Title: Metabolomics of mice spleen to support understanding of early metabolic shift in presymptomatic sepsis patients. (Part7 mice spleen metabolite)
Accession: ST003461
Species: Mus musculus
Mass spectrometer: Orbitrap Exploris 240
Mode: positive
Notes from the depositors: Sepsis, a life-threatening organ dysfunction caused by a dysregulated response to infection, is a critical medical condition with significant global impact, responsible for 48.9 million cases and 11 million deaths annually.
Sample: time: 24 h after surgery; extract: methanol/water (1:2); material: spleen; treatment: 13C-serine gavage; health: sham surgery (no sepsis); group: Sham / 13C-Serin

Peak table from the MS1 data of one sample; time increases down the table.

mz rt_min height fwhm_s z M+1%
511.347 6.92 2.4e6 3 - -
608.681 6.92 1.7e6 3 3 94
283.142 6.92 1.7e6 3 - -
72.081 6.92 1.2e6 3 - -
589.290 6.92 1.0e6 2 - -
866.035 6.92 8.9e5 3 - -
213.160 6.92 8.9e5 3 - -
848.429 6.92 6.0e5 3 - -
373.245 6.92 3.6e5 3 - -
185.165 6.92 3.5e5 7 - -
842.629 6.94 1.5e6 3 - -
865.635 6.94 1.4e6 3 - -
865.434 6.94 1.3e6 4 - -
842.830 6.94 1.2e6 3 - -
865.835 6.94 1.2e6 3 - -
842.428 6.94 1.0e6 3 - -
843.030 6.94 7.9e5 3 - -
848.228 6.94 7.0e5 3 - -
348.195 6.94 6.7e5 3 - -
721.530 6.94 6.5e5 3 - -
679.345 6.94 6.2e5 3 1 45
825.223 6.94 5.9e5 3 - -
865.234 6.94 5.8e5 3 - -
866.237 6.94 5.7e5 3 - -
843.231 6.94 5.0e5 3 - -
731.725 6.94 4.9e5 3 3 130
702.191 6.94 4.8e5 3 3 136
721.363 6.94 4.5e5 3 3 86
825.423 6.94 4.3e5 3 - -
701.327 6.94 3.6e5 4 - -
848.630 6.94 3.5e5 3 - -
750.862 6.95 1.7e6 4 2 88
766.925 6.95 1.4e6 3 2 51
767.175 6.95 1.2e6 3 - -
365.147 6.95 1.2e6 3 - -
276.180 6.95 1.1e6 3 - -
613.741 6.95 1.1e6 3 - -
613.942 6.95 9.9e5 3 - -
614.143 6.95 7.9e5 3 - -
500.910 6.95 7.9e5 4 3 93
766.674 6.95 7.1e5 3 1 61
613.541 6.95 6.8e5 3 - -
379.249 6.95 6.7e5 3 - -
294.179 6.95 4.9e5 3 - -
614.343 6.95 4.5e5 3 - -
740.460 6.95 3.7e5 5 - -
511.786 6.95 3.2e5 3 - -
370.735 6.95 3.2e5 3 - -
721.201 6.95 2.6e5 4 - -
784.655 6.96 2.2e6 3 1 51
607.723 6.96 2.1e6 3 1 22
608.324 6.96 2.0e6 3 - -
765.398 6.96 1.2e6 3 - -
765.147 6.96 1.1e6 3 2 55
608.525 6.96 1.0e6 3 - -
84.407 6.96 8.7e5 2 - -
773.131 6.96 7.5e5 3 - -
84.434 6.96 7.4e5 2 - -
764.898 6.96 6.4e5 3 1 45
772.881 6.96 5.8e5 3 2 101
478.266 6.96 4.5e5 3 2 59
227.175 6.96 4.4e5 3 - -
84.462 6.96 4.2e5 3 - -
628.126 6.96 4.2e5 3 - -
511.619 6.96 3.5e5 3 - -
498.804 6.96 3.4e5 6 2 56
628.326 6.96 3.3e5 3 - -
115.075 6.96 3.1e5 3 - -
805.368 6.96 2.9e5 4 2 89
612.320 6.96 2.7e5 3 - -
199.180 6.96 2.6e5 17 - -
778.624 6.96 2.5e5 3 - -
301.152 6.97 2.6e6 3 1 17
713.127 6.97 2.5e6 3 2 52
247.111 6.97 2.0e6 3 - -
712.876 6.97 1.8e6 3 2 139
529.921 6.97 1.1e6 4 3 86
180.102 6.97 1.1e6 3 - -
570.703 6.97 9.0e5 3 - -
570.904 6.97 5.0e5 3 - -
950.835 6.97 4.0e5 3 - -
663.881 6.97 3.5e5 3 - -
453.344 6.97 3.5e5 3 - -
557.333 6.97 3.4e5 4 - -
437.274 6.98 1.2e6 3 - -
536.338 6.98 8.3e5 3 2 61
401.262 6.98 8.2e5 3 - -
219.063 6.98 7.7e5 3 - -
682.336 6.98 6.6e5 3 2 73
570.502 6.98 4.5e5 3 - -
231.170 6.98 2.9e5 3 - -
777.411 6.99 2.6e6 3 2 52
777.160 6.99 1.5e6 3 2 123
763.422 6.99 1.0e6 3 2 57
500.345 6.99 9.6e5 3 - -
622.130 6.99 7.7e5 3 - -
610.938 6.99 7.6e5 3 - -
611.139 6.99 7.5e5 3 - -
622.331 6.99 6.6e5 4 - -
763.170 6.99 6.3e5 3 2 129
